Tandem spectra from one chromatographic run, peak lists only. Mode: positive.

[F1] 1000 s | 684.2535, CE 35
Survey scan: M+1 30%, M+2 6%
328.6644 [13]
487.0612 [76]
487.9141 [100]
504.9988 [43]
506.3705 [64]
521.8981 [16]
531.3439 [15]
553.5067 [66]
635.7276 [31]

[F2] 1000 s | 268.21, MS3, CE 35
212.0249 [100]
252.1326 [10]

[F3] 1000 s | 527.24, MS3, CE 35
347.4637 [6]
365.1013 [73]
389.4197 [5]
407.1028 [48]
419.1556 [3]
437.3022 [22]
438.2933 [8]
467.3748 [100]
509.0845 [24]

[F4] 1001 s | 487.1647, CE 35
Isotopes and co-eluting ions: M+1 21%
161.9872 [6]
162.8698 [19]
187.1650 [6]
258.8218 [6]
286.9697 [5]
306.7486 [6]
324.9746 [100]
368.7996 [4]
381.0854 [3]
426.8590 [4]
432.9416 [23]
451.0008 [8]

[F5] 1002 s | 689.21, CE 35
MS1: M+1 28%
509.2626 [3]
527.2636 [100]

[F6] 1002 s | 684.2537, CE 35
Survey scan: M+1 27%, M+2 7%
304.2047 [17]
329.7233 [7]
341.9650 [17]
343.8563 [63]
429.8909 [23]
487.0755 [60]
488.0906 [16]
506.2275 [100]
545.2311 [61]
648.7720 [25]

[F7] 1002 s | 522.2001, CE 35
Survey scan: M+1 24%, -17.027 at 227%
180.8900 [10]
306.9834 [14]
366.3131 [18]
450.3745 [37]
484.4316 [18]
486.3545 [100]
503.7901 [83]
504.4349 [13]

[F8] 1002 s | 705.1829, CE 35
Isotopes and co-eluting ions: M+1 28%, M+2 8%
543.1978 [100]
544.2479 [36]
576.4764 [4]

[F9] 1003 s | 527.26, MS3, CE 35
202.9347 [2]
275.1064 [2]
305.2921 [5]
347.0618 [6]
365.1587 [97]
407.2625 [14]
437.2816 [41]
461.3835 [2]
467.2332 [100]
509.3144 [18]

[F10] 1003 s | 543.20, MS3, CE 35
211.9941 [100]

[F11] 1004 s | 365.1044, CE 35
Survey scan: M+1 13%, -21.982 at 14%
184.9849 [65]
203.1016 [100]
318.8118 [4]
323.9894 [4]
347.0201 [4]
353.9438 [6]

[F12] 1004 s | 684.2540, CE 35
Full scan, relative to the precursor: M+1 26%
325.3262 [25]
326.1918 [30]
343.1614 [17]
429.0532 [79]
486.7689 [22]
488.2092 [52]
505.5387 [41]
511.2421 [14]
523.2313 [33]
638.7538 [100]
648.0884 [25]
666.8000 [20]

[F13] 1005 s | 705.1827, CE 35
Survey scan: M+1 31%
262.9195 [3]
543.2712 [100]
544.2145 [40]
677.7429 [5]

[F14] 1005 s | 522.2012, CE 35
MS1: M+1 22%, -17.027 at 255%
324.8069 [40]
342.8843 [100]
408.1360 [10]
452.5208 [3]
468.9706 [4]
476.0097 [7]
478.2744 [4]
487.0096 [10]
504.6984 [49]
512.2774 [9]
516.1407 [3]

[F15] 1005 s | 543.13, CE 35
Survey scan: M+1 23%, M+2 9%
275.1996 [2]
363.2305 [6]
381.2595 [100]
382.2731 [4]
396.9163 [5]
430.9951 [5]
432.0196 [6]
456.2468 [8]
469.2919 [3]
496.9313 [6]
499.1740 [2]
525.3815 [6]
526.2518 [4]

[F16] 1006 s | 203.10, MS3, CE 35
142.7685 [100]

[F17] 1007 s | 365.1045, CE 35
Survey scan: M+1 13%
185.0588 [66]
203.0329 [100]
323.9886 [3]
349.0265 [2]

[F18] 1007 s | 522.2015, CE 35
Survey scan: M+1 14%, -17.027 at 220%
162.8922 [4]
257.9103 [3]
284.0638 [5]
288.9713 [3]
307.1505 [17]
324.7653 [62]
342.2161 [22]
342.8981 [100]
365.2176 [3]
419.3342 [11]
448.6599 [21]
450.2316 [2]
458.2202 [7]
484.4057 [28]
487.0170 [61]
503.0530 [7]
504.3116 [92]
505.0859 [43]

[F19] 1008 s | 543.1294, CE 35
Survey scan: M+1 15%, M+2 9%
363.1672 [9]
381.0886 [100]
405.1216 [4]
462.7614 [12]
507.3328 [3]
524.4650 [15]
525.4860 [9]

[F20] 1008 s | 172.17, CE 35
130.7859 [100]
144.0847 [9]
153.9949 [28]

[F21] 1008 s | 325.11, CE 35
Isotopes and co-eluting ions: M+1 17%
212.1228 [3]
268.1356 [100]
269.2506 [32]

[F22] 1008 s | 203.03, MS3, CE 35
185.2166 [100]

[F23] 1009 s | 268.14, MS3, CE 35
212.1577 [100]
252.2129 [2]

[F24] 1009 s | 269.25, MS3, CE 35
212.2095 [41]
213.1888 [100]

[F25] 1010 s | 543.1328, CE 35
261.0386 [9]
307.1827 [4]
351.3340 [2]
381.1023 [100]
525.0374 [17]

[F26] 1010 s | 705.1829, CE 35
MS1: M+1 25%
525.2057 [2]
543.2490 [100]
544.2347 [29]

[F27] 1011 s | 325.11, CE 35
162.8351 [3]
212.1778 [6]
268.2076 [100]
269.2565 [58]
288.9756 [5]

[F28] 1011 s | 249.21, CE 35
116.9066 [8]
173.0414 [100]
174.9214 [13]
193.0864 [2]
203.1207 [15]
221.0289 [4]
230.9564 [31]
234.2347 [3]

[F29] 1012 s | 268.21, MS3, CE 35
212.1574 [100]
213.2207 [5]
252.1766 [9]

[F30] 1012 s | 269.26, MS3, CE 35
212.2666 [44]
213.0879 [100]
253.0664 [30]

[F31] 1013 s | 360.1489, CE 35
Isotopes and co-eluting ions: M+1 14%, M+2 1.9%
144.9991 [3]
179.9411 [5]
197.8631 [3]
258.8541 [4]
279.0717 [2]
288.9529 [14]
306.6837 [8]
324.0960 [14]
324.9296 [100]
342.1772 [16]
342.9841 [74]

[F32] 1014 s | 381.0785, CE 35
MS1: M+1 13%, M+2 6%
144.0513 [7]
201.0099 [90]
219.0457 [100]
246.1748 [3]
273.0978 [5]
300.1331 [24]
300.7466 [21]
321.3025 [4]
324.0135 [6]
358.7061 [6]
363.0287 [7]
364.2359 [38]

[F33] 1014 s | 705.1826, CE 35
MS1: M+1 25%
543.2938 [100]

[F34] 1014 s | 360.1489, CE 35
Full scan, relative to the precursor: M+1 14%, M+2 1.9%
144.9166 [7]
240.1438 [2]
262.2408 [4]
271.0565 [8]
280.0177 [100]
280.7448 [7]
308.1094 [3]
325.8628 [25]
344.1950 [13]

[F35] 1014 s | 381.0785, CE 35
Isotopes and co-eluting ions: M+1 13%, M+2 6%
200.8786 [5]
219.0725 [7]
220.2183 [100]
263.0071 [28]
337.9538 [37]
345.8022 [15]
364.2327 [20]
369.7135 [56]
373.7787 [28]

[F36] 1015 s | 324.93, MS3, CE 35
162.2269 [23]
163.1858 [100]
246.5841 [26]
271.1320 [14]

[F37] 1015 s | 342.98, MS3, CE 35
236.1213 [75]
244.3060 [64]
289.3297 [100]

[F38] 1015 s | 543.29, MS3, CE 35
426.4208 [100]
515.5668 [37]

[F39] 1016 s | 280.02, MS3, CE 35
127.0316 [16]
199.0895 [28]
220.1627 [13]
232.8958 [7]
235.1459 [19]
241.1791 [25]
250.0361 [66]
261.9184 [25]
271.1277 [100]
271.8192 [7]

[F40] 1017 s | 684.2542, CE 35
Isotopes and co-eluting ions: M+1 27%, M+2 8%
324.8892 [22]
483.0467 [13]
486.8749 [100]
516.0303 [14]
560.4478 [15]

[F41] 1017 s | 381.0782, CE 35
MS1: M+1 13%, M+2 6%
201.0680 [100]
215.2571 [30]
245.3818 [11]
339.6494 [14]
363.4038 [37]

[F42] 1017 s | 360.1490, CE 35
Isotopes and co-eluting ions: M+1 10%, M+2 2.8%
198.0843 [3]
279.1462 [4]
288.8066 [13]
298.9088 [2]
306.8430 [5]
324.8505 [100]
342.3177 [15]
343.0064 [57]

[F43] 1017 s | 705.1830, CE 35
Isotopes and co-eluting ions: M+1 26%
543.2623 [100]

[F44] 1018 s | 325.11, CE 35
212.0940 [3]
268.1757 [100]
269.1566 [44]

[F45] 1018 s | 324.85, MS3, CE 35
144.8107 [100]

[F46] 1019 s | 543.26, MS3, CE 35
442.1445 [77]
539.1549 [100]

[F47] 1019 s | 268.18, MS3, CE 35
212.0860 [100]
212.9777 [2]
252.2069 [8]

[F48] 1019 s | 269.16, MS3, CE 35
212.3440 [57]
213.1813 [100]
253.2532 [4]

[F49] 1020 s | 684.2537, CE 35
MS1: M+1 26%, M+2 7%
407.5142 [6]
486.6210 [56]
487.2902 [29]
504.7651 [100]

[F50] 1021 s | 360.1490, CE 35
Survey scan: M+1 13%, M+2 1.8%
162.9144 [2]
179.7964 [3]
198.0112 [4]
246.9850 [2]
258.7986 [2]
276.8524 [6]
288.9128 [16]
306.8979 [14]
323.9565 [13]
324.9247 [100]
340.8052 [3]
342.2549 [26]
342.9683 [72]

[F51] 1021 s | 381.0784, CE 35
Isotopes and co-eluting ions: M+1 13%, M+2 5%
201.2568 [33]
219.0113 [62]
362.9398 [100]

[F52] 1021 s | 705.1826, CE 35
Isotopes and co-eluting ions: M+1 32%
543.2062 [100]

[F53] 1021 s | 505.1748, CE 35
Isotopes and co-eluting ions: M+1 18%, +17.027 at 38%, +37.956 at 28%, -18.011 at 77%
162.9129 [11]
289.3068 [13]
324.7645 [100]
343.2128 [21]
365.3066 [19]
402.9492 [15]
424.2414 [9]
467.0848 [11]
469.1147 [17]
486.9907 [51]

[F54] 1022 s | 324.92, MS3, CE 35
162.6948 [63]
270.8711 [29]
285.0482 [100]
288.6770 [17]

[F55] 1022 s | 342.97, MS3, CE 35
289.1200 [100]

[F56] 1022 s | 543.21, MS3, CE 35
398.0444 [100]

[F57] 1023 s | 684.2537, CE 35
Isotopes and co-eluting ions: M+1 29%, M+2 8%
324.8540 [45]
486.8002 [85]
487.4678 [10]
493.4852 [5]
504.7495 [100]
505.4589 [12]
521.4819 [9]
535.1754 [5]
648.8644 [5]

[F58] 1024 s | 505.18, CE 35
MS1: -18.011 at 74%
162.8801 [19]
181.0895 [4]
270.7739 [5]
306.8725 [4]
325.1751 [48]
342.9733 [23]
365.3347 [9]
427.6696 [4]
445.2423 [11]
451.2651 [2]
458.6747 [4]
467.2229 [18]
469.0384 [22]
472.7348 [3]
486.8828 [100]

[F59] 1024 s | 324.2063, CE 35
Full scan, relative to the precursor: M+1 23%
212.0723 [3]
268.2046 [100]

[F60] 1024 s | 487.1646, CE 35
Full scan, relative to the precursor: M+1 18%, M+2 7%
162.9339 [17]
243.1135 [4]
325.0145 [100]
344.1275 [2]
396.8996 [5]
426.7978 [4]
468.8882 [5]

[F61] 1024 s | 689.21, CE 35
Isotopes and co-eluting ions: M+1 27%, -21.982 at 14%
527.2422 [100]

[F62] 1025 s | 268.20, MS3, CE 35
184.0999 [2]
212.0603 [100]
252.1698 [6]

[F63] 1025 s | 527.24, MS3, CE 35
305.1990 [7]
347.3901 [32]
365.2478 [96]
407.3075 [11]
437.2725 [18]
467.2845 [100]
509.3978 [22]

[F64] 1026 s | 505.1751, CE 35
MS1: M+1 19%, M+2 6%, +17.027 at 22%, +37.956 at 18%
163.0793 [17]
324.7356 [3]
342.9639 [20]
376.2500 [17]
390.2789 [11]
431.3627 [5]
441.6517 [4]
467.0346 [5]
486.8004 [100]

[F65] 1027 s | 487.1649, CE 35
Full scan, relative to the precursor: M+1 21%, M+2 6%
160.9815 [5]
163.1240 [25]
324.9222 [100]
396.2065 [4]
397.0019 [6]
446.0661 [5]
468.9127 [15]

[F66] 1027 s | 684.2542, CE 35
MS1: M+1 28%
307.2294 [12]
344.1367 [53]
487.1425 [25]
488.1265 [100]
505.4588 [38]
523.2834 [12]
525.9454 [42]
571.4097 [36]
649.8205 [24]

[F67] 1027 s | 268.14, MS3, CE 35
212.0387 [100]
252.2147 [7]

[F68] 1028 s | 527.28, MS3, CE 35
203.2054 [3]
275.1632 [6]
305.1769 [3]
347.1578 [8]
365.2006 [100]
407.3919 [8]
437.2085 [41]
467.2045 [80]
509.1522 [11]

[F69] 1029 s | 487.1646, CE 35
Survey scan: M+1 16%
162.9408 [10]
324.9933 [100]
397.0544 [5]
405.7110 [15]
432.9455 [4]
436.3029 [3]
446.3939 [6]
450.8137 [3]

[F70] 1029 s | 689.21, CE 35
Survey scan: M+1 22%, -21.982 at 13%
527.2606 [100]
528.3989 [2]

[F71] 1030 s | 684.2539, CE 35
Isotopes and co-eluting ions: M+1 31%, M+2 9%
365.0809 [60]
396.0247 [100]
461.3827 [27]
506.0831 [76]

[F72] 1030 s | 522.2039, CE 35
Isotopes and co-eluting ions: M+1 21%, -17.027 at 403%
162.8397 [11]
196.0960 [18]
289.1462 [18]
324.6677 [6]
342.8739 [100]
350.3757 [6]
360.0439 [27]
410.1312 [9]
433.7917 [42]
487.1362 [31]
504.9336 [62]

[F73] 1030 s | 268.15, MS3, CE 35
184.1604 [2]
212.0715 [100]
252.1678 [7]

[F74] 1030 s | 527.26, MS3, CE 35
305.2200 [11]
347.1923 [13]
365.1406 [100]
365.9023 [4]
407.2807 [8]
437.3582 [31]
467.2415 [94]
509.1721 [14]

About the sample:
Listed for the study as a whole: food metagenome, blank sample
Acquired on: LTQ-FT (Thermo Fisher Scientific)
Run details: organism: food metagenome; food: Tofu
Dataset: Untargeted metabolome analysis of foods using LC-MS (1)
